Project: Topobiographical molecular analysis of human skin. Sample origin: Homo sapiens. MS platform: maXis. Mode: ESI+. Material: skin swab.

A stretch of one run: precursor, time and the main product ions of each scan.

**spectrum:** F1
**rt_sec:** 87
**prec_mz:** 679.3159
#mass/charge	Relative intensity
105.031	525
181.050	334
215.026	620
218.759	397
243.097	350
270.186	318
337.104	5439
338.108	1558
365.135	10000
366.138	3242
367.125	461
370.998	350
549.795	334
638.988	350

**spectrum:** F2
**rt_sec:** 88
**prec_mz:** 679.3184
#mass/charge	Relative intensity
105.034	462
151.059	483
243.097	504
327.061	462
335.179	483
337.104	3928
338.107	3152
355.003	504
363.076	483
363.705	462
365.135	10000
366.140	3025
479.746	588
520.278	567

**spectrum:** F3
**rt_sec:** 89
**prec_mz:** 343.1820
#mass/charge	Relative intensity
104.868	334
104.917	349
105.034	4971
106.035	305
163.074	10000
164.076	1265
183.097	581
184.098	334
184.949	349
248.091	349
261.023	305
306.925	392
341.271	320
341.304	349

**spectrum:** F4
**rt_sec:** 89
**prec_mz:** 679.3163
#mass/charge	Relative intensity
166.069	256
217.069	224
233.078	245
265.066	298
335.205	224
337.105	6631
337.191	298
338.107	778
365.136	10000
366.138	2942
367.139	693
443.085	245
505.027	245
626.854	235

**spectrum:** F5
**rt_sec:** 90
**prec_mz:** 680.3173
#mass/charge	Relative intensity
115.953	255
140.075	244
149.057	244
185.044	255
297.919	277
335.135	255
337.105	2703
338.107	1484
365.137	10000
366.138	1727
367.143	266
405.019	244
569.582	266
598.554	244

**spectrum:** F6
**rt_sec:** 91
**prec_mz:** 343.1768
#mass/charge	Relative intensity
105.033	3320
106.040	439
121.061	382
151.076	382
163.075	10000
164.078	2881
165.020	401
165.082	668
183.102	649
297.089	382
299.121	420
299.689	382
305.162	401
307.204	420

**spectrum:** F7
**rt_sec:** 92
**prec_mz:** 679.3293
#mass/charge	Relative intensity
243.097	303
300.795	168
337.105	3499
338.107	1054
339.109	224
365.135	10000
366.139	2061
367.145	391
469.016	176
475.011	176
495.542	224
501.455	200
536.898	208
550.112	192

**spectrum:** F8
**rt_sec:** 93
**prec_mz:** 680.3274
#mass/charge	Relative intensity
140.989	411
207.087	411
209.079	465
259.060	411
337.104	5654
338.108	1842
365.135	10000
366.136	2881
367.145	537
367.968	411
519.879	411
524.163	447
544.981	411
644.897	429

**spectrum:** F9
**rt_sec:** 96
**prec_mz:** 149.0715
#mass/charge	Relative intensity
91.053	1379
105.034	10000
106.037	3241
107.041	1518
110.007	1310
118.050	1518
119.083	1587
125.035	1448
126.042	1793
128.014	1310
132.001	1172

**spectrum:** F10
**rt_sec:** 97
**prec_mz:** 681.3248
#mass/charge	Relative intensity
143.107	396
179.004	361
243.032	379
254.965	361
295.187	396
337.106	5972
338.107	947
348.990	396
365.135	10000
366.140	2961
367.145	671
504.536	413
543.177	396
553.596	430

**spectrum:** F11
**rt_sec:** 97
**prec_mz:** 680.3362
#mass/charge	Relative intensity
105.032	543
269.095	403
271.924	463
293.175	483
337.104	6899
338.108	1630
342.244	443
365.136	10000
366.138	3884
367.148	1267
427.098	403
574.980	403
625.153	403
630.198	423

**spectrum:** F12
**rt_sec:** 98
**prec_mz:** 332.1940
#mass/charge	Relative intensity
105.035	1752
106.039	687
149.060	10000
150.063	1530
199.069	466
200.060	576
214.109	466
231.079	488
247.972	554
287.120	466
296.120	443
309.893	488
322.989	488
330.001	421

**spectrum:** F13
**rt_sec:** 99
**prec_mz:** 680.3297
#mass/charge	Relative intensity
163.079	280
233.075	306
234.994	293
337.106	4536
338.108	764
340.107	280
362.746	280
365.136	10000
366.136	1159
367.138	917
422.096	408
443.051	370
464.990	280
527.518	357

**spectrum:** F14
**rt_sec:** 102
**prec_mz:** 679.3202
#mass/charge	Relative intensity
159.012	393
163.077	431
197.021	393
215.963	412
253.000	450
254.007	431
283.255	450
318.261	393
337.106	6182
338.108	1255
339.105	506
365.137	10000
366.141	5732
543.302	468

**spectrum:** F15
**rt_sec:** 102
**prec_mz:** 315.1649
#mass/charge	Relative intensity
105.033	2910
106.036	545
123.080	523
137.060	500
149.059	10000
150.065	1659
163.075	500
165.053	545
177.131	500
214.010	568
223.053	477
264.901	523
276.870	477
313.118	477

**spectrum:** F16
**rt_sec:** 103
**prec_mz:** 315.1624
#mass/charge	Relative intensity
94.050	427
105.033	3340
109.066	408
121.968	466
130.934	408
149.059	10000
150.063	3010
154.131	408
197.012	427
199.097	446
202.152	486
247.056	408
294.044	602
313.155	427

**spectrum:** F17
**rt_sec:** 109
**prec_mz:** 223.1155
#mass/charge	Relative intensity
104.053	6946
105.036	6670
109.066	7223
117.002	6946
120.059	8335
121.030	7223
137.067	6946
141.102	6670
160.125	7781
175.033	6946
177.019	9170
182.983	10000
197.007	8058
199.998	7781

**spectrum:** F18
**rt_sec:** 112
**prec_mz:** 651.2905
#mass/charge	Relative intensity
147.051	542
178.998	774
224.999	484
337.104	10000
337.264	542
338.108	3289
339.112	580
349.183	484
365.142	1102
504.223	580
540.747	503
542.616	580
597.290	522
634.769	503

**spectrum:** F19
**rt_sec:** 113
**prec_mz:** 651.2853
#mass/charge	Relative intensity
115.086	578
137.060	603
250.102	578
253.092	553
253.988	603
295.123	603
312.155	653
337.104	10000
338.112	3291
339.112	1508
366.139	1356
581.281	653
645.523	729
648.770	678

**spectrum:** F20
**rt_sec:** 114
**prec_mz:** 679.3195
#mass/charge	Relative intensity
123.040	323
129.958	337
139.035	323
163.074	379
313.012	407
335.124	379
337.104	6426
338.111	715
339.107	449
365.136	10000
366.138	1852
367.136	351
472.177	379
489.044	337

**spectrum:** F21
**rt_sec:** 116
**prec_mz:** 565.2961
#mass/charge	Relative intensity
103.056	816
137.062	816
167.038	884
186.070	782
223.087	816
225.109	1021
273.105	850
279.065	816
337.107	1700
365.137	10000
366.141	2347
418.998	816
481.197	1088
507.519	1122

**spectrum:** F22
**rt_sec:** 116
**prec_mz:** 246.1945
#mass/charge	Relative intensity
114.998	3061
118.970	2450
121.041	2348
130.069	2348
137.967	2348
151.036	2552
153.086	2450
169.116	2552
187.095	10000
188.101	2450
192.038	2552
198.144	2857
202.116	2348
212.074	3164

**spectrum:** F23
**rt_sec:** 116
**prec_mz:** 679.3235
#mass/charge	Relative intensity
139.004	319
217.057	319
224.070	306
291.084	319
301.157	306
337.105	5215
338.108	1454
364.904	319
365.136	10000
366.144	1148
367.144	663
384.187	293
485.529	319
619.261	319

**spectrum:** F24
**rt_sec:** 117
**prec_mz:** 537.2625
#mass/charge	Relative intensity
188.975	870
225.105	1232
274.105	942
303.085	1051
311.028	833
329.066	870
337.104	10000
338.110	3152
366.138	1232
369.170	906
384.179	1014
423.257	906
519.825	906
534.817	1232

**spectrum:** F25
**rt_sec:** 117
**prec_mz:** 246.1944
#mass/charge	Relative intensity
85.028	1846
99.043	2000
112.085	1769
144.102	1923
151.115	1923
186.116	1923
187.097	10000
188.102	2460
189.137	2460
194.046	2460
207.072	1846
214.016	1846
215.093	2000
234.105	2231

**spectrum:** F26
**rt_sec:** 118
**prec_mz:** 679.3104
#mass/charge	Relative intensity
110.095	342
139.042	356
147.083	356
337.104	5938
338.109	520
346.080	342
365.136	10000
366.138	3037
367.138	766
410.696	369
494.582	356
555.501	397
660.924	383
677.635	356

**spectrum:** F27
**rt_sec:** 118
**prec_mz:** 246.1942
#mass/charge	Relative intensity
105.037	1281
129.100	1232
155.041	1232
179.004	1183
181.047	1478
184.825	1134
186.966	1232
187.097	10000
188.100	3843
189.101	1823
192.027	1281
204.985	1134
206.092	1134
243.013	1281

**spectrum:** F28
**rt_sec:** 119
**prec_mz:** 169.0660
#mass/charge	Relative intensity
105.033	758
109.033	1195
109.063	729
110.034	787
111.013	1371
111.046	1312
125.058	1079
126.030	2508
136.935	787
139.035	1371
141.013	758
141.055	10000
142.055	933
147.044	933

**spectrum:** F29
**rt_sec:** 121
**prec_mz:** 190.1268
#mass/charge	Relative intensity
109.104	395
118.084	569
131.052	427
139.983	474
144.102	10000
145.103	1595
149.969	632
155.102	395
159.050	506
167.978	1848
170.059	553
171.033	379
171.069	474
188.129	379

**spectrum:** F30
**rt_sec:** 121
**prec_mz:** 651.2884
#mass/charge	Relative intensity
105.035	536
163.061	513
291.088	1719
293.185	603
295.095	558
335.179	670
337.106	10000
338.107	2791
339.106	737
339.147	580
432.709	558
476.238	536
536.986	580
549.781	536

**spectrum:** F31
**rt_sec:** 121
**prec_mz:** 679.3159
#mass/charge	Relative intensity
140.046	450
211.077	432
337.106	6191
338.107	2111
339.102	640
365.135	10000
366.139	2595
367.138	571
438.248	415
463.204	432
520.609	415
532.751	467
592.175	450
677.750	415

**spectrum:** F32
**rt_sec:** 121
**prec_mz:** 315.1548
#mass/charge	Relative intensity
105.033	2842
106.037	710
110.024	499
123.044	461
149.059	10000
150.064	1978
200.069	461
208.095	576
243.050	518
249.006	518
251.069	537
281.154	518
300.197	595
300.798	480

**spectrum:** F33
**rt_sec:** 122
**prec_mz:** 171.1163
#mass/charge	Relative intensity
93.034	1268
109.027	2051
110.036	1492
111.007	1455
125.058	1455
126.029	1641
137.039	1007
139.046	1044
141.054	9437
142.052	1193
150.017	1044
153.092	1641
154.030	1007
169.050	10000

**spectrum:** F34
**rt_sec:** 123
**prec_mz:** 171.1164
#mass/charge	Relative intensity
97.031	1265
109.062	979
111.008	3225
125.058	1959
126.030	1959
126.093	1020
130.010	1511
136.932	979
141.054	7511
141.989	979
142.057	1469
147.025	1061
160.054	979
169.050	10000

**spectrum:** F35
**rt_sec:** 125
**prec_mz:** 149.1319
#mass/charge	Relative intensity
76.950	1809
105.033	10000
108.022	2858
110.979	2001
117.039	2190
117.088	2096
119.039	2572
128.983	2096
132.003	2096
132.101	2190
136.052	2096
138.992	1905
139.983	1905

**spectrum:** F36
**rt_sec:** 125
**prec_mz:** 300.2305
#mass/charge	Relative intensity
122.036	1969
125.057	620
133.085	2920
137.060	10000
151.102	663
165.067	620
168.057	686
177.110	2124
195.119	1504
213.086	620
273.107	1017
275.265	1194
283.175	7124
284.180	775

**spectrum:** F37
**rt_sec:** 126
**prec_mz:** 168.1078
#mass/charge	Relative intensity
86.919	565
112.047	544
114.985	484
117.091	1633
122.074	484
129.026	504
131.106	1674
132.108	544
139.067	544
141.048	464
149.117	10000
150.119	766
151.122	504
153.091	484

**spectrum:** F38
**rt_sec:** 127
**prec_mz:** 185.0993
#mass/charge	Relative intensity
95.012	807
97.969	1520
123.045	500
125.059	1577
126.062	731
139.039	538
143.036	500
153.054	10000
154.061	4480
155.111	1038
165.091	884
167.106	1230
170.055	1289
183.104	673

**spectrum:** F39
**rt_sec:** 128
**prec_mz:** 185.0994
#mass/charge	Relative intensity
97.971	1265
105.069	739
110.036	625
111.043	597
113.963	724
125.059	2202
126.063	724
139.039	611
153.054	10000
154.061	3367
165.090	597
170.060	654
183.052	426
183.100	554

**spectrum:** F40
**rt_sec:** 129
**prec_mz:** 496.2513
#mass/charge	Relative intensity
115.043	809
125.059	1805
136.077	1051
153.053	3208
154.060	1537
170.059	1348
185.080	10000
186.082	1860
263.088	836
282.113	809
299.107	809
311.115	1078
347.138	2156
488.482	809

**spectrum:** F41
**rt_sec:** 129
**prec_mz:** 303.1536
#mass/charge	Relative intensity
91.058	436
94.042	468
122.036	1567
137.060	10000
138.063	1131
141.071	501
153.072	646
169.069	840
197.065	420
259.993	420
271.111	420
273.115	695
274.113	662
286.113	614

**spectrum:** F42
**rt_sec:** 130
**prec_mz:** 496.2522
#mass/charge	Relative intensity
110.034	1146
133.054	923
153.054	3057
154.063	1465
170.055	2676
175.073	860
185.081	10000
186.083	2612
251.128	892
268.075	955
281.104	2452
347.130	1625
407.459	860
416.125	892

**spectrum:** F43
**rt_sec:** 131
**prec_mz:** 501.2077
#mass/charge	Relative intensity
122.060	6329
123.047	5513
137.060	6124
163.075	7551
169.061	5513
185.083	8368
187.146	5308
201.006	5714
267.109	9598
357.754	5714
422.153	5513
436.008	6735
498.162	5513
498.654	10000

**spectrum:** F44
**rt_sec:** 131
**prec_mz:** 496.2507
#mass/charge	Relative intensity
107.014	712
110.035	741
125.058	1653
139.035	1025
153.055	1995
154.061	2734
170.058	1937
185.081	10000
186.082	1937
198.088	769
318.130	997
347.127	1482
369.140	883
441.166	883

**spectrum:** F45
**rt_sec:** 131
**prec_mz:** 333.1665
#mass/charge	Relative intensity
105.034	2791
122.034	901
123.043	1099
137.059	2769
138.064	571
149.060	10000
150.060	813
167.069	3823
268.075	703
285.045	615
303.125	945
315.127	857
318.165	769
333.163	637

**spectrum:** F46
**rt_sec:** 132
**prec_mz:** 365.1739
#mass/charge	Relative intensity
93.071	2148
123.045	3057
134.076	2230
137.059	2396
167.070	10000
168.078	2726
191.070	3469
194.072	1982
217.110	1982
223.056	1982
243.098	3057
243.134	2066
262.119	1982
291.024	1982

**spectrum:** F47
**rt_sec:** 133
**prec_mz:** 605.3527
#mass/charge	Relative intensity
172.068	2747
199.128	3239
239.116	2747
241.087	2747
261.111	4013
328.142	2958
346.136	2958
365.136	10000
366.143	4930
382.195	2676
495.233	4789
498.155	3169
551.759	4930
598.954	3592

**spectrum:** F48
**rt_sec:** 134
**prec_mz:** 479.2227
#mass/charge	Relative intensity
182.057	2386
185.080	9092
194.058	3938
197.081	5322
209.081	10000
210.085	2219
227.091	8687
228.092	2983
251.091	3032
263.090	2649
281.102	8877
299.112	4082
311.111	2554
317.124	2386

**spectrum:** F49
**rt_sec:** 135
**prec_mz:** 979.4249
#mass/charge	Relative intensity
101.071	412
185.080	605
186.085	403
317.128	491
496.204	395
498.154	1035
498.653	482
499.148	386
501.158	10000
502.162	1930
503.161	509
737.230	684
737.733	535
738.251	614

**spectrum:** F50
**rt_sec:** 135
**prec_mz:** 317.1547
#mass/charge	Relative intensity
105.034	1903
139.040	929
149.060	10000
150.062	952
167.073	998
182.058	1158
194.057	2971
197.081	3613
198.084	941
209.081	6353
227.092	2477
251.092	1261
263.091	3049
281.102	2053

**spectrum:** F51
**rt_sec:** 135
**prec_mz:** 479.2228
#mass/charge	Relative intensity
115.037	1871
133.049	2032
178.064	1979
185.082	5723
194.056	3503
197.081	3877
209.081	10000
227.091	5991
251.093	4465
251.123	1818
263.095	1844
281.102	6284
299.111	3074
311.111	2273

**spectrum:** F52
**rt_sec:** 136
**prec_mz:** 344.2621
#mass/charge	Relative intensity
105.034	1431
106.037	489
133.086	4448
134.090	734
163.076	4485
177.111	2876
178.117	371
185.078	430
221.136	1401
239.149	978
283.177	756
327.200	10000
328.203	2186
329.205	423

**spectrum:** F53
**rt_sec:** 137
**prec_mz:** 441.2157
#mass/charge	Relative intensity
113.070	8212
121.063	10000
132.065	8212
199.063	8928
217.016	8212
251.125	7495
271.056	8928
316.024	8928
351.077	7857
384.667	8567
385.104	10000
397.179	8212
422.345	7857
423.102	8928

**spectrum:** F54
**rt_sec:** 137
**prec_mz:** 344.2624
#mass/charge	Relative intensity
105.033	1466
133.086	4817
134.090	446
163.076	5034
164.079	489
177.113	2426
178.115	413
221.138	712
239.147	997
247.128	280
283.175	793
327.202	10000
328.206	1453
329.212	451

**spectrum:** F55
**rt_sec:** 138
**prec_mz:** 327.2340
#mass/charge	Relative intensity
133.086	10000
134.088	1021
136.077	1068
141.088	649
177.112	2598
182.121	603
221.138	1276
229.159	975
239.149	2181
283.180	742
285.276	1252
286.271	812
307.125	1392
325.158	1484

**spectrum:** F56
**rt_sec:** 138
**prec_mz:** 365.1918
#mass/charge	Relative intensity
105.029	671
123.042	1166
137.063	700
144.103	671
175.088	758
186.122	1166
187.070	1078
243.096	904
254.137	729
259.109	671
308.830	758
345.177	787
356.732	846
363.164	10000

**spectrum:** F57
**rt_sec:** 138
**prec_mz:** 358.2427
#mass/charge	Relative intensity
103.038	729
105.033	3555
147.080	552
161.062	684
163.075	10000
179.091	729
181.084	662
193.084	596
210.044	552
258.038	662
260.159	861
341.178	4062
343.155	1346
356.289	618

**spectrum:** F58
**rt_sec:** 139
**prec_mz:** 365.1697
#mass/charge	Relative intensity
105.029	1326
143.117	1491
160.986	1216
162.073	1271
186.117	1326
200.041	1216
224.120	1216
225.044	1548
243.103	2487
262.061	1216
265.847	1326
310.828	1491
343.165	1491
363.160	10000

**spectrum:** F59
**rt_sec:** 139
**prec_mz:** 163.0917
#mass/charge	Relative intensity
98.969	3561
105.034	10000
120.085	3012
121.973	2738
123.052	3972
133.024	3286
134.939	2875
138.044	3012
138.945	3286
139.036	3012
139.985	3425
151.030	3835
153.059	3012
161.069	2875

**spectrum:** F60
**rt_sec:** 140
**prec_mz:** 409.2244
#mass/charge	Relative intensity
176.039	8386
233.161	7419
263.070	7744
263.137	7744
265.103	7419
290.055	7744
299.118	8712
307.075	9033
317.205	7419
340.140	8712
354.209	8712
377.236	7744
401.992	10000
406.894	7419

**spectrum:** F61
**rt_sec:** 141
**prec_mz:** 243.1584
#mass/charge	Relative intensity
123.079	1232
129.065	1042
132.103	4456
133.104	924
151.113	1327
153.090	1541
169.126	924
189.128	900
197.128	10000
207.134	948
209.114	972
211.131	2678
225.126	1161
241.139	4573

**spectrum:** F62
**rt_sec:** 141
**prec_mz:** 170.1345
#mass/charge	Relative intensity
93.073	536
108.084	634
124.110	805
126.106	659
128.106	903
132.001	634
135.114	610
138.063	610
143.996	610
151.040	561
151.073	781
152.107	10000
153.112	1683
154.040	732

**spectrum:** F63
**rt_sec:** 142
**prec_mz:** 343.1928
#mass/charge	Relative intensity
97.048	299
105.033	2059
106.037	647
108.082	311
129.123	287
163.075	10000
164.078	1270
168.111	395
171.086	299
222.083	299
300.061	299
334.055	311
341.152	311
341.193	323

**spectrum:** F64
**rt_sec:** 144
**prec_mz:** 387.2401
#mass/charge	Relative intensity
119.084	789
133.085	4197
147.116	789
161.129	698
165.125	724
177.112	3843
189.127	895
207.139	7173
208.141	1302
221.139	776
283.175	816
353.208	750
371.227	10000
372.227	1763

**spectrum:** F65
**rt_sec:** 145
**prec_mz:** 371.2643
#mass/charge	Relative intensity
133.086	10000
175.097	851
177.111	6289
195.120	961
198.057	769
213.077	714
221.135	1208
239.150	1786
244.124	824
265.168	879
326.892	714
327.202	1648
350.112	769
369.191	1071

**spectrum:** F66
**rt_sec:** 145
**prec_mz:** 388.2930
#mass/charge	Relative intensity
133.086	3672
134.088	191
177.112	2649
178.114	216
195.123	176
221.138	676
265.164	307
283.174	481
309.189	240
327.202	653
353.218	201
371.227	10000
372.230	1785
373.232	348

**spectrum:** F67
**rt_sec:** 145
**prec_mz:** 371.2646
#mass/charge	Relative intensity
131.074	670
133.086	10000
134.090	809
145.067	404
177.001	391
177.111	5845
178.114	1324
184.155	404
221.140	1437
239.150	879
253.158	502
268.196	432
283.173	586
327.206	1102

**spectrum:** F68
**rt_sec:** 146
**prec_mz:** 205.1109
#mass/charge	Relative intensity
107.088	5789
129.949	6579
139.055	7895
144.990	6053
145.932	6053
149.067	6842
163.032	6053
171.099	10000
186.972	5789
189.038	5789
196.112	6842
203.044	5789
203.086	5789
203.140	6579

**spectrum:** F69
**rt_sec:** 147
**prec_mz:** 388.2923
#mass/charge	Relative intensity
133.087	2930
134.089	1044
168.999	977
177.113	4983
219.030	943
221.136	2020
239.152	1111
267.082	909
283.175	2323
327.203	1515
357.735	1044
371.228	10000
372.230	3569
373.226	1010

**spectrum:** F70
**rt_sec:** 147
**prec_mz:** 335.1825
#mass/charge	Relative intensity
105.036	7541
106.038	3859
133.070	4212
149.058	9125
150.063	10000
151.067	4385
167.144	4212
202.105	4035
204.142	4385
213.891	4035
219.021	4385
250.005	4385
251.094	4385
308.167	4385

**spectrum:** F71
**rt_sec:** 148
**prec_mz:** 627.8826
#mass/charge	Relative intensity
110.068	2584
203.065	4420
221.075	3084
265.142	3501
283.152	10000
284.154	3251
285.156	2418
337.201	4420
365.140	5000
366.141	4085
411.711	3750
447.244	2584
480.219	2751
580.301	2667

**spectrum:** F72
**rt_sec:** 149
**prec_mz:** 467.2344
#mass/charge	Relative intensity
129.107	5714
188.115	5103
204.085	5714
229.070	5103
267.142	5307
268.088	5103
281.145	7757
282.139	5714
305.079	5307
357.168	5307
396.185	5307
404.687	5307
450.181	5103
464.677	10000

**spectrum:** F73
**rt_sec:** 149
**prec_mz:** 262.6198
#mass/charge	Relative intensity
111.044	1813
133.063	2142
143.084	1923
159.082	2197
193.065	2362
219.080	1428
227.077	3792
227.128	2142
247.130	2032
251.086	10000
252.091	2362
260.089	1483
260.185	5054
261.109	7471

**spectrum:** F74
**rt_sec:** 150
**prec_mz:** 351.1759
#mass/charge	Relative intensity
107.051	5677
123.115	7030
127.156	7030
135.052	7298
184.055	10000
193.097	7030
194.060	7030
255.095	5944
266.087	6490
275.080	7030
303.088	5944
309.089	7030
349.165	8919
349.206	9460

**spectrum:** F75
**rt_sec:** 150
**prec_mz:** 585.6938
#mass/charge	Relative intensity
129.106	10000
189.087	5484
217.084	6132
253.088	6615
257.146	8224
263.144	7423
273.141	5648
281.135	8551
322.175	5324
337.099	7096
351.129	5324
365.184	6132
366.138	6615
373.169	5968

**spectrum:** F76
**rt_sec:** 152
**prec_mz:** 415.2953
#mass/charge	Relative intensity
131.068	438
133.086	10000
134.090	819
135.092	565
177.112	5767
178.114	657
195.125	773
221.139	1511
239.148	358
265.160	980
327.201	1027
371.225	1084
372.227	404
413.171	473

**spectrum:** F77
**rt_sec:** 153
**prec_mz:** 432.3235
#mass/charge	Relative intensity
131.067	510
133.087	3494
134.091	390
177.112	2734
221.138	1199
265.164	955
283.176	480
327.201	505
353.216	335
371.226	900
397.246	270
415.254	10000
416.257	2098
417.259	410

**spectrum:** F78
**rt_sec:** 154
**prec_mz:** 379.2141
#mass/charge	Relative intensity
109.067	7578
199.072	7274
202.005	7578
222.018	8183
227.032	7274
237.079	9096
239.084	7274
255.127	7274
285.135	7578
289.087	8183
321.187	7878
331.064	7878
335.012	8183
341.160	10000

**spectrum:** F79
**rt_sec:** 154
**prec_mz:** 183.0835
#mass/charge	Relative intensity
95.049	2179
96.053	424
97.029	878
97.968	592
123.044	10000
124.047	681
125.025	542
137.095	444
140.047	2554
153.056	414
155.071	6797
156.072	572
159.971	799
162.055	424

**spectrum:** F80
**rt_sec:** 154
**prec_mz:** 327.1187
#mass/charge	Relative intensity
111.048	3874
123.043	3625
147.045	5999
175.039	10000
176.039	4123
177.053	3749
189.053	8500
205.048	6123
206.054	3625
218.049	3625
285.275	4748
295.163	3625
309.077	4624
325.198	7747

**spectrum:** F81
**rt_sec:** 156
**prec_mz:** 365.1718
#mass/charge	Relative intensity
97.967	1420
149.137	1605
163.071	1543
179.073	1852
204.124	1543
234.126	4940
243.101	1605
248.060	1605
277.097	1482
297.065	1543
304.690	1605
318.737	1543
344.141	1543
363.197	10000

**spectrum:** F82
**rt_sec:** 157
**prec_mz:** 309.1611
#mass/charge	Relative intensity
151.088	7098
154.980	7739
173.993	7098
175.143	7418
181.052	7418
184.134	10000
187.127	7418
199.091	7098
205.040	7739
207.106	10000
213.060	8065
234.083	10000
248.047	8065
290.163	9033

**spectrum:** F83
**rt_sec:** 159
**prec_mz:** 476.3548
#mass/charge	Relative intensity
131.071	172
133.086	3621
134.090	212
177.112	1825
178.117	217
221.138	1049
265.165	669
309.190	303
371.226	363
415.254	494
416.254	189
459.280	10000
460.284	2240
461.284	623

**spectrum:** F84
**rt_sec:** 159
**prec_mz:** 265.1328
#mass/charge	Relative intensity
102.047	961
115.054	2362
128.060	989
131.047	906
141.070	961
158.068	906
160.055	1016
173.061	2335
189.093	824
205.088	2939
207.099	4614
217.087	1511
249.112	10000
250.108	989

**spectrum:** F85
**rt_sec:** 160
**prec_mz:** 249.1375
#mass/charge	Relative intensity
115.054	5059
116.063	2162
128.062	4035
129.069	3592
141.069	4885
144.056	2934
159.080	6002
161.096	2568
187.075	10000
189.091	6563
204.079	3495
219.100	2027
221.117	3669
231.102	4789

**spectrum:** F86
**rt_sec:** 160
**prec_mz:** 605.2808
#mass/charge	Relative intensity
161.096	3459
169.073	4359
229.037	3157
249.112	6241
250.118	3157
265.140	10000
267.128	3008
267.158	4059
365.137	9927
457.160	2405
602.217	8799
602.716	8118
603.211	5113
603.709	6015

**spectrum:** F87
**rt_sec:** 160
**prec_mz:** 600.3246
#mass/charge	Relative intensity
157.064	408
159.080	1023
187.077	569
188.085	461
189.090	669
204.079	762
231.102	439
249.112	10000
250.116	1976
251.127	1177
267.123	4285
268.126	846
411.168	415
521.179	554

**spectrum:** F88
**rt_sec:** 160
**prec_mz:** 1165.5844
#mass/charge	Relative intensity
219.103	293
220.109	186
233.117	194
237.109	323
249.112	10000
250.116	1584
251.125	589
267.123	6509
268.126	984
417.158	198
421.187	1159
422.189	243
429.178	274
583.233	217

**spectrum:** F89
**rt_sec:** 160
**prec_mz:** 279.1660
#mass/charge	Relative intensity
106.916	1271
115.053	1526
123.042	1229
127.056	1229
153.063	1568
165.072	1229
185.096	1694
199.077	1652
211.075	10000
223.076	1398
225.090	4790
226.093	1229
237.092	2754
239.091	1313

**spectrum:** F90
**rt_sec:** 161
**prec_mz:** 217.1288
#mass/charge	Relative intensity
101.060	925
111.045	2263
129.054	1436
131.047	1313
144.058	997
155.070	5205
157.072	949
158.076	997
159.080	1460
173.081	10000
174.071	1849
189.092	3601
199.096	1313
201.093	1119

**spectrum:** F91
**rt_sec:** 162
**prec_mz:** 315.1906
#mass/charge	Relative intensity
103.054	969
105.034	3877
120.079	1772
149.060	10000
150.067	828
151.037	1300
211.073	1088
212.079	875
237.094	1348
241.080	945
279.139	2932
280.142	1017
281.141	969
283.150	922
